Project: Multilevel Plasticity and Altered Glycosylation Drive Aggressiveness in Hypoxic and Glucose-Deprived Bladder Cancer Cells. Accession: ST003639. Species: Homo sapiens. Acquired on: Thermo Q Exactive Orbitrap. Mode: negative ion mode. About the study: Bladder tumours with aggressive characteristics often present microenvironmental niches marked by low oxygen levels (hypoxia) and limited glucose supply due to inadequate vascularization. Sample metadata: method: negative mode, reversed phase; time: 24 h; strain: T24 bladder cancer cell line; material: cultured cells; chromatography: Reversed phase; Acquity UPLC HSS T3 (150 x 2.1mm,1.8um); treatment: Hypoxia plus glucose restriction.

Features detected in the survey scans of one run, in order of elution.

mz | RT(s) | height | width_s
95.0070 | 877 | 3.9e4 | 13
141.9173 | 877 | 3.5e4 | 8
830.5950 | 878 | 2.9e5 | 183
909.5538 | 878 | 1.4e5 | 76
294.1838 | 878 | 4.0e4 | 13
212.9793 | 878 | 3.8e4 | 40
833.6105 | 878 | 3.5e4 | 15
133.0149 | 880 | 1.0e5 | 31
849.5969 | 880 | 3.8e4 | 11
171.0663 | 880 | 3.5e4 | 12
823.5767 | 881 | 5.7e4 | 157
159.9146 | 881 | 4.2e4 | 32
728.5347 | 882 | 3.3e5 | 198
146.0187 | 884 | 5.7e4 | 52
134.8897 | 884 | 4.5e4 | 8
183.0422 | 884 | 3.8e4 | 24
155.8650 | 884 | 3.1e4 | 11
790.5375 | 885 | 4.6e4 | 24
168.9889 | 885 | 3.5e4 | 17
267.8139 | 886 | 4.5e4 | 25
370.9951 | 886 | 4.4e4 | 11
131.0705 | 886 | 4.2e4 | 24
148.9059 | 889 | 5.7e5 | 16
377.2743 | 889 | 9.8e4 | 43
135.0442 | 889 | 4.6e4 | 21
158.9869 | 891 | 4.9e4 | 32
269.2494 | 891 | 4.1e4 | 60
249.9710 | 891 | 3.6e4 | 12
369.8792 | 892 | 7.1e4 | 98
217.0984 | 892 | 6.5e4 | 135
360.9711 | 892 | 4.3e4 | 7
356.9765 | 892 | 3.9e4 | 24
729.5384 | 893 | 1.1e5 | 175
112.9878 | 893 | 9.4e4 | 9
363.3281 | 893 | 7.6e4 | 11
110.9748 | 893 | 4.4e4 | 11
159.1023 | 893 | 3.4e4 | 9
268.0059 | 895 | 9.9e4 | 132
463.3116 | 895 | 5.8e4 | 27
743.5486 | 895 | 4.4e4 | 23
137.9660 | 895 | 4.0e4 | 16
837.5438 | 895 | 3.7e4 | 20
117.9242 | 895 | 3.4e4 | 13
199.0490 | 895 | 3.0e4 | 9
264.9689 | 896 | 2.1e5 | 178
84.0080 | 896 | 1.2e5 | 135
703.5220 | 896 | 9.5e4 | 182
807.5063 | 896 | 9.1e4 | 65
111.9463 | 896 | 6.0e4 | 27
127.0005 | 896 | 5.0e4 | 59
807.5876 | 896 | 4.7e4 | 72
750.5313 | 897 | 2.0e5 | 92
116.9332 | 897 | 1.7e5 | 36
833.6098 | 897 | 4.0e4 | 8
699.5005 | 897 | 3.4e4 | 12
172.1420 | 899 | 4.1e4 | 36
146.0206 | 900 | 6.1e4 | 35
182.9818 | 900 | 3.8e4 | 13
158.8704 | 901 | 3.0e5 | 165
160.8678 | 901 | 2.3e5 | 158
128.9961 | 901 | 1.7e5 | 29
135.0442 | 901 | 5.5e4 | 16
477.7043 | 901 | 5.0e4 | 24
201.8496 | 901 | 4.2e4 | 19
112.9782 | 901 | 3.9e4 | 25
118.0227 | 901 | 3.7e4 | 20
831.5983 | 903 | 1.3e5 | 170
806.5855 | 903 | 1.2e5 | 135
767.5207 | 903 | 1.2e5 | 85
742.5421 | 903 | 1.0e5 | 125
162.8656 | 903 | 9.2e4 | 158
911.5682 | 903 | 6.8e4 | 158
215.0095 | 903 | 4.7e4 | 109
227.9740 | 903 | 4.3e4 | 11
776.5479 | 904 | 4.5e5 | 88
169.8770 | 904 | 3.6e5 | 181
779.5630 | 904 | 8.3e4 | 120
467.3013 | 904 | 4.9e4 | 16
187.0974 | 904 | 4.5e4 | 41
103.0391 | 905 | 4.4e4 | 45
183.0043 | 905 | 4.2e4 | 12
148.9059 | 907 | 5.1e5 | 27
133.0149 | 907 | 8.8e4 | 32
156.9912 | 907 | 6.3e4 | 17
113.0235 | 907 | 5.0e4 | 75
344.9579 | 907 | 4.7e4 | 16
180.0160 | 907 | 3.9e4 | 8
166.0506 | 907 | 3.6e4 | 21
370.9954 | 907 | 3.5e4 | 16
109.0146 | 908 | 7.7e4 | 209
849.5962 | 908 | 4.6e4 | 17
138.9430 | 908 | 4.3e4 | 15
737.5387 | 908 | 4.3e4 | 19
112.9917 | 908 | 3.7e4 | 9
765.5610 | 908 | 3.4e4 | 7
749.5805 | 909 | 4.3e4 | 12
131.9896 | 909 | 4.2e4 | 17
131.0706 | 909 | 3.8e4 | 8
118.0085 | 911 | 3.6e4 | 25
585.4868 | 912 | 9.3e4 | 17
896.5916 | 913 | 8.9e4 | 9
146.9554 | 913 | 5.7e4 | 23
134.8853 | 913 | 4.6e4 | 36
142.9233 | 915 | 4.5e5 | 31
906.6199 | 915 | 2.4e5 | 11
923.6097 | 915 | 1.1e5 | 9
145.0502 | 915 | 5.6e4 | 116
134.8992 | 915 | 5.4e4 | 140
860.6137 | 915 | 5.2e4 | 7
152.9858 | 915 | 5.1e4 | 28
889.5789 | 915 | 4.0e4 | 12
843.5543 | 915 | 3.8e4 | 21
597.3071 | 915 | 3.8e4 | 11
462.3275 | 916 | 4.5e4 | 28
146.9590 | 917 | 9.4e4 | 31
169.0867 | 917 | 5.4e4 | 98
175.0249 | 917 | 4.8e4 | 27
209.9690 | 917 | 4.6e4 | 16
163.0256 | 917 | 4.5e4 | 52
188.0212 | 917 | 4.3e4 | 12
168.0021 | 917 | 4.3e4 | 12
185.1545 | 917 | 3.8e4 | 21
223.9849 | 919 | 9.7e4 | 24
136.8979 | 919 | 7.5e4 | 37
178.8400 | 919 | 5.7e4 | 28
154.9649 | 919 | 4.8e4 | 13
187.0372 | 919 | 4.4e4 | 13
151.0142 | 919 | 4.0e4 | 32
569.4554 | 920 | 4.0e5 | 9
833.5221 | 920 | 3.1e5 | 47
127.0253 | 920 | 1.6e5 | 164
542.4361 | 920 | 1.3e5 | 7
121.9432 | 920 | 1.2e5 | 17
716.5264 | 920 | 8.6e4 | 127
766.5148 | 920 | 8.5e4 | 57
522.3240 | 920 | 6.3e4 | 16
196.8530 | 920 | 5.5e4 | 63
552.4652 | 920 | 5.4e4 | 5
459.3286 | 920 | 5.3e4 | 11
347.9907 | 920 | 5.0e4 | 28
356.9766 | 920 | 5.0e4 | 15
765.5305 | 920 | 4.9e4 | 8
715.5149 | 920 | 4.9e4 | 52
212.0930 | 920 | 4.6e4 | 12
169.9283 | 920 | 4.6e4 | 19
148.0255 | 920 | 4.6e4 | 90
269.2494 | 920 | 4.5e4 | 28
128.0094 | 920 | 3.9e4 | 12
136.0257 | 921 | 5.4e5 | 281
100.9326 | 921 | 3.5e5 | 229
159.9751 | 921 | 3.1e5 | 228
132.9227 | 921 | 2.7e5 | 228
156.0045 | 921 | 2.3e5 | 333
113.9254 | 921 | 2.1e5 | 137
745.5069 | 921 | 1.3e5 | 40
719.4900 | 921 | 1.2e5 | 43
165.0189 | 921 | 1.1e5 | 116
774.5411 | 921 | 8.5e4 | 95
173.8286 | 921 | 7.6e4 | 23
134.8993 | 921 | 7.5e4 | 11
134.8897 | 921 | 7.1e4 | 15
340.2130 | 921 | 7.0e4 | 20
323.2215 | 921 | 6.5e4 | 31
173.0816 | 921 | 5.0e4 | 45
137.0237 | 921 | 4.2e4 | 35
807.5884 | 921 | 4.0e4 | 9
162.9394 | 923 | 1.9e5 | 19
368.2428 | 923 | 9.1e4 | 17
185.0326 | 923 | 8.7e4 | 24
180.8398 | 923 | 8.1e4 | 82
351.2528 | 923 | 7.1e4 | 17
199.1702 | 923 | 5.9e4 | 52
762.5100 | 923 | 4.8e4 | 35
299.1983 | 923 | 4.3e4 | 19
183.0422 | 923 | 4.2e4 | 16
134.8523 | 923 | 3.9e4 | 12
351.1858 | 923 | 3.6e4 | 13
145.9232 | 923 | 3.5e4 | 11
119.9461 | 924 | 3.6e5 | 19
156.9805 | 924 | 1.3e5 | 158
714.5109 | 924 | 1.2e5 | 68
202.0090 | 924 | 5.6e4 | 80
107.9194 | 924 | 5.4e4 | 27
153.0047 | 924 | 4.9e4 | 16
128.0346 | 924 | 4.3e4 | 19
187.0974 | 924 | 4.1e4 | 16
325.0897 | 924 | 3.6e4 | 21
211.0487 | 925 | 2.5e5 | 230
128.9961 | 925 | 1.3e5 | 5
256.2369 | 925 | 8.7e4 | 137
133.0149 | 925 | 8.4e4 | 9
279.2338 | 925 | 6.5e4 | 144
156.9912 | 925 | 6.4e4 | 11
881.5226 | 925 | 5.8e4 | 21
116.9235 | 925 | 5.8e4 | 52
150.0301 | 925 | 5.2e4 | 9
155.0397 | 925 | 4.4e4 | 11
144.9001 | 925 | 4.2e4 | 9
307.1560 | 925 | 4.2e4 | 36
101.9327 | 925 | 4.0e4 | 21
